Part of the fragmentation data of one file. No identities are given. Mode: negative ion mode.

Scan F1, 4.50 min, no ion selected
(868.711,192)
(868.000,231)
(867.309,231)
(866.800,461)
(865.000,192)
(855.000,192)
(854.800,231)
(842.800,346)
(827.000,192)
(816.600,346)
(808.800,192)
(802.717,269)
(800.600,269)
(780.800,192)
(767.200,346)
(767.000,269)
(766.600,1000)
(751.000,461)
(750.709,231)
(750.400,231)
(748.400,269)
(722.800,577)

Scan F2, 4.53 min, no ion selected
(866.667,500)
(855.600,750)
(846.600,1000)
(845.200,500)
(819.000,500)
(789.400,250)
(781.400,250)
(769.800,250)
(768.800,500)
(766.200,250)
(754.400,250)
(751.600,500)
(750.600,500)
(725.400,500)
(724.400,250)
(722.600,250)
(653.000,250)
(632.400,500)
(596.000,750)
(561.200,250)
(559.800,250)
(490.800,500)

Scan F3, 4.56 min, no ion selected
(847.800,750)
(822.667,500)
(821.000,500)
(820.800,500)
(815.600,500)
(773.400,500)
(772.000,500)
(771.800,500)
(766.400,250)
(759.800,500)
(755.600,500)
(746.600,500)
(743.800,500)
(742.400,750)
(733.400,250)
(726.800,250)
(726.200,250)
(710.800,500)
(709.600,1000)
(656.000,250)
(655.800,250)
(596.200,250)

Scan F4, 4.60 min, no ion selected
(858.000,333)
(849.600,333)
(849.000,333)
(833.200,333)
(829.600,333)
(820.000,1000)
(818.200,333)
(804.000,333)
(793.600,667)
(793.000,333)
(775.800,667)
(773.800,333)
(770.800,333)
(737.800,667)
(726.400,667)
(712.400,333)
(687.400,333)
(669.400,333)
(648.200,333)
(603.400,333)
(591.800,333)
(566.800,667)

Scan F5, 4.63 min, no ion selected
(897.400,333)
(896.400,333)
(894.400,667)
(885.000,333)
(851.800,333)
(849.200,667)
(823.000,333)
(822.800,333)
(774.400,333)
(757.400,333)
(671.400,333)
(668.600,333)
(666.000,333)
(618.600,1000)
(537.600,333)
(507.400,333)

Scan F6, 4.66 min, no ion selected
(892.800,667)
(838.800,667)
(834.400,333)
(826.600,333)
(825.000,333)
(792.600,333)
(790.733,667)
(790.400,333)
(789.600,667)
(789.000,333)
(788.600,333)
(774.800,333)
(772.600,333)
(760.600,667)
(743.200,333)
(694.800,1000)
(674.400,333)
(624.600,667)
(555.400,333)
(552.400,333)
(517.200,333)
(510.200,333)

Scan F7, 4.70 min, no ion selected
(899.800,222)
(895.000,222)
(894.800,222)
(893.800,333)
(892.700,222)
(854.800,222)
(842.733,222)
(800.600,222)
(794.000,333)
(793.000,222)
(792.800,889)
(792.000,222)
(790.733,444)
(790.333,222)
(788.800,333)
(776.400,222)
(764.600,222)
(749.600,333)
(748.600,1000)
(704.200,222)
(646.800,222)
(545.600,111)

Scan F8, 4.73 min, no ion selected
(868.600,1000)
(856.000,1000)
(855.400,500)
(854.800,500)
(853.800,1000)
(853.200,1000)
(851.000,500)
(850.800,500)
(847.400,500)
(822.800,500)
(806.000,500)
(796.800,500)
(795.400,500)
(778.200,500)
(751.600,500)
(750.800,1000)
(658.600,500)
(624.200,1000)
(556.200,500)
(541.200,1000)
(534.400,500)
(473.200,500)

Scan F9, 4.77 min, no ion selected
(892.000,500)
(890.000,500)
(875.600,500)
(872.800,500)
(843.000,500)
(813.600,500)
(794.700,500)
(778.200,1000)
(660.600,500)
(637.400,500)
(612.000,500)
(556.800,500)
(547.400,500)
(504.000,500)

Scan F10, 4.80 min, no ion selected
(828.200,250)
(755.000,250)
(727.600,500)
(655.200,250)
(591.800,1000)
(527.200,250)

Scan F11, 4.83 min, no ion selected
(891.600,333)
(850.600,333)
(834.800,1000)
(803.400,333)
(800.600,667)
(793.000,667)
(757.000,667)
(752.000,667)
(723.000,333)
(538.200,333)

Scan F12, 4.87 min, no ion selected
(837.000,500)
(784.600,500)
(739.400,500)
(598.800,500)
(594.200,1000)
(510.200,1000)
(507.200,500)
(415.200,1000)

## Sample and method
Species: Homo sapiens
MS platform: ABI Sciex 4000 QTrap
Sample: setting: in vitro culture; time: 24 hours; method: direct infusion, QTrap 4000, MPIS; material: cultured cells; treatment: BMS309403 (FABP4 inhibitor); strain: MM.1S; dose: 50 uM
Title: MM.1S Myeloma tumor cells and tumors made by subcutaneously injecting 1M Luc+/GFP+ MM.1S cells treated with 50 μM BMS309403 and Vehicle (PBS with a matched concentration of 5% DMSO)
Repository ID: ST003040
